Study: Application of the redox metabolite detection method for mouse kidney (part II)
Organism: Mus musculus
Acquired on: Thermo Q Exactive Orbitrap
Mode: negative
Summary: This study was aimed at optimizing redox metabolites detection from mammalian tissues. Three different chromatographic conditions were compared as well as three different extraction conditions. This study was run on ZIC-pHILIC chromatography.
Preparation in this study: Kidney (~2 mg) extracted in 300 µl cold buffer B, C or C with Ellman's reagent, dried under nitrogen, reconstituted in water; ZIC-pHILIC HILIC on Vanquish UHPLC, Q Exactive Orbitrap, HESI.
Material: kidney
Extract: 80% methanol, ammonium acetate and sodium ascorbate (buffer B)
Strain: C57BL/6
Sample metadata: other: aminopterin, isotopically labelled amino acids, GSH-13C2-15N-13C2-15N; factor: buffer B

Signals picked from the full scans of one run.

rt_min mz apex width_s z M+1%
4.09 135.044 1.8e5 21 - -
4.09 217.119 1.5e5 33 - -
4.09 219.015 9.0e4 22 - -
4.09 312.172 8.0e4 10 - -
4.09 272.990 7.0e4 12 - -
4.09 224.083 6.7e4 9 - -
4.09 370.101 5.5e4 7 - -
4.11 422.095 8.0e4 19 - -
4.12 329.085 3.8e5 21 1 18
4.12 192.038 1.5e5 21 - -
4.12 401.058 1.0e5 18 1 32
4.12 159.030 8.9e4 30 - -
4.12 258.146 8.5e4 27 - -
4.12 764.568 7.8e4 24 - -
4.12 380.079 7.6e4 7 - -
4.12 141.092 7.6e4 25 - -
4.12 160.062 7.0e4 13 - -
4.12 122.033 6.1e4 18 - -
4.12 288.991 4.9e4 4 - -
4.14 288.071 2.5e5 17 1 15
4.14 363.000 1.2e5 23 1 20
4.14 328.064 9.7e4 12 - -
4.14 197.987 8.1e4 58 - -
4.14 184.961 7.7e4 70 - -
4.14 125.900 7.1e4 6 - -
4.14 94.984 7.1e4 6 - -
4.14 227.129 6.5e4 24 - -
4.14 242.221 6.0e4 15 - -
4.14 433.028 5.3e4 4 - -
4.14 215.020 5.2e4 25 - -
4.14 190.031 5.2e4 9 - -
4.14 533.186 4.7e4 13 - -
4.14 216.107 4.6e4 6 - -
4.17 134.008 2.4e5 16 - -
4.17 408.145 1.5e5 12 - -
4.17 350.072 1.5e5 11 - -
4.17 399.110 1.2e5 14 1 28
4.17 234.008 1.1e5 16 - -
4.17 302.066 9.3e4 18 1 30
4.17 274.011 8.0e4 21 - -
4.17 169.098 7.6e4 61 - -
4.17 842.561 7.5e4 36 - -
4.17 244.985 7.5e4 13 - -
4.17 123.056 6.2e4 15 - -
4.17 170.028 5.7e4 9 - -
4.17 221.082 5.6e4 4 - -
4.17 158.082 4.9e4 13 - -
4.17 340.204 4.7e4 10 - -
4.19 215.104 4.0e5 21 - -
4.19 126.020 1.6e5 25 - -
4.19 99.009 1.5e5 33 - -
4.19 273.016 1.4e5 26 - -
4.19 191.038 8.3e4 21 - -
4.19 332.976 8.2e4 5 - -
4.19 202.072 8.0e4 18 - -
4.19 145.123 7.1e4 40 - -
4.19 795.563 6.9e4 13 - -
4.19 437.214 6.8e4 12 - -
4.19 225.186 6.6e4 3 - -
4.19 212.020 6.6e4 9 - -
4.19 166.023 6.5e4 15 - -
4.19 141.056 6.4e4 7 - -
4.19 332.062 6.4e4 12 - -
4.19 136.020 6.4e4 7 - -
4.19 853.585 6.2e4 7 - -
4.21 281.099 3.4e5 18 - -
4.21 440.141 8.3e4 9 - -
4.21 90.028 7.0e4 18 - -
4.21 179.056 6.9e4 12 - -
4.21 166.957 5.3e4 9 - -
4.21 250.153 4.9e4 4 - -
4.24 174.023 1.9e5 54 - -
4.24 207.139 6.3e4 52 - -
4.24 194.082 5.1e4 12 - -
4.24 257.067 4.9e4 4 - -
4.26 158.046 2.4e5 19 - -
4.26 74.001 1.3e5 21 - -
4.26 322.077 1.0e5 12 - -
4.26 232.925 6.8e4 3 - -
4.26 198.041 6.0e4 16 - -
4.26 139.040 5.4e4 10 - -
4.26 220.147 5.4e4 13 - -
4.29 110.976 1.3e5 16 - -
4.29 189.004 7.7e4 22 - -
4.29 149.097 7.3e4 43 - -
4.29 846.591 5.8e4 15 - -
4.29 146.082 5.2e4 10 - -
4.29 821.578 4.9e4 36 - -
4.31 221.067 6.9e4 21 - -
4.31 255.099 2.8e5 18 - -
4.31 149.046 1.6e5 21 - -
4.31 241.145 8.1e4 4 - -
4.31 125.900 6.5e4 9 - -
4.31 255.032 4.7e4 4 - -
4.34 172.025 3.1e5 46 - -
4.34 147.030 3.1e5 30 - -
4.34 207.087 1.5e5 16 - -
4.34 240.085 1.2e5 15 1 14
4.34 185.082 7.4e4 52 - -
4.34 220.108 6.9e4 12 - -
4.34 180.034 4.8e4 21 - -
4.36 232.925 7.1e4 3 - -
4.36 122.025 5.7e4 12 - -
4.36 206.067 5.0e4 16 - -
4.39 163.062 7.8e4 51 - -
4.39 224.056 5.1e4 6 - -
4.41 250.057 2.3e5 21 1 13
4.41 174.077 1.3e5 51 - -
4.41 198.954 1.1e5 76 - -
4.41 218.031 8.8e4 21 - -
4.41 243.012 7.5e4 16 - -
4.41 88.040 6.5e4 34 - -
4.41 94.993 6.1e4 52 - -
4.41 144.030 5.7e4 31 - -
4.41 133.051 5.4e4 40 - -
4.41 120.996 4.8e4 16 - -
4.44 147.066 1.4e5 24 - -
4.44 204.051 1.2e5 19 - -
4.44 324.051 8.4e4 24 - -
4.44 227.067 7.0e4 19 - -
4.44 155.071 6.1e4 49 - -
4.44 122.033 5.2e4 24 - -
4.44 137.967 4.8e4 19 - -
4.46 141.092 6.7e4 46 - -
4.49 263.051 9.3e4 22 - -
4.49 154.947 7.8e4 31 - -
4.49 220.936 6.3e4 7 - -
4.49 197.043 6.0e4 15 - -
4.51 214.036 1.6e5 24 - -
4.51 142.015 1.2e5 27 - -
4.51 174.041 8.0e4 36 - -
4.51 237.049 6.3e4 18 - -
4.51 320.896 6.0e4 15 - -
4.51 148.007 5.6e4 16 - -
4.51 216.071 5.5e4 18 - -
4.51 130.023 5.5e4 22 - -
4.51 846.592 5.4e4 19 - -
4.51 194.082 5.0e4 24 - -
4.54 275.034 3.4e5 27 1 14
4.54 184.968 6.8e4 31 - -
4.54 163.025 6.3e4 34 - -
4.54 276.932 6.1e4 24 - -
4.54 116.080 5.6e4 10 - -
4.54 211.134 5.0e4 16 - -
4.56 149.995 7.6e4 40 - -
4.56 182.989 5.6e4 46 - -
4.59 228.932 1.1e5 42 - -
4.59 410.149 8.4e4 18 1 20
4.59 415.100 6.2e4 19 - -
4.59 229.035 5.2e4 9 - -
4.61 173.009 3.7e5 27 1 10
4.61 181.051 2.7e5 22 - -
4.61 140.978 1.7e5 49 - -
4.61 298.914 9.5e4 28 - -
4.61 206.950 8.3e4 36 - -
4.61 118.041 7.8e4 31 - -
4.61 169.992 6.0e4 48 - -
4.61 162.960 5.0e4 25 - -
4.64 160.044 1.8e5 22 - -
4.64 126.056 1.3e5 24 - -
4.64 204.913 1.1e5 39 - -
4.64 197.020 9.8e4 25 - -
4.64 187.109 8.5e4 28 - -
4.64 127.040 7.5e4 60 - -
4.64 125.900 6.5e4 9 - -
4.64 219.016 6.3e4 15 - -
4.64 190.072 6.1e4 18 - -
4.64 202.072 4.8e4 15 - -
4.66 96.977 3.3e5 15 - -
4.66 414.097 2.3e5 22 - -
4.66 190.018 1.1e5 25 - -
4.66 213.186 9.3e4 61 - -
4.66 235.954 6.8e4 21 - -
4.66 181.014 5.7e4 19 - -
4.66 410.088 5.5e4 8 - -
4.66 172.143 5.4e4 52 - -
4.69 94.984 6.4e4 21 - -
4.69 309.174 5.3e4 6 - -
4.69 244.906 4.9e4 24 - -
4.71 179.989 8.2e4 18 - -
4.71 108.045 6.1e4 24 - -
4.71 170.028 5.3e4 30 - -
4.71 122.025 5.1e4 13 - -
4.74 213.041 2.9e5 24 - -
4.74 125.900 8.7e4 7 - -
4.74 223.028 6.7e4 21 - -
4.74 144.067 6.3e4 30 - -
4.74 105.056 6.0e4 4 - -
4.74 377.999 4.8e4 18 - -
4.76 196.029 1.7e5 21 - -
4.76 416.093 9.0e4 15 1 27
4.76 100.961 5.2e4 33 - -
4.79 96.977 3.4e5 9 - -
4.79 178.018 2.3e5 19 - -
4.79 140.035 6.8e4 24 - -
4.79 132.868 6.1e4 10 - -
4.79 137.967 4.7e4 12 - -
4.79 88.040 4.6e4 13 - -
4.81 509.218 5.5e4 16 - -
4.81 112.017 8.7e4 12 - -
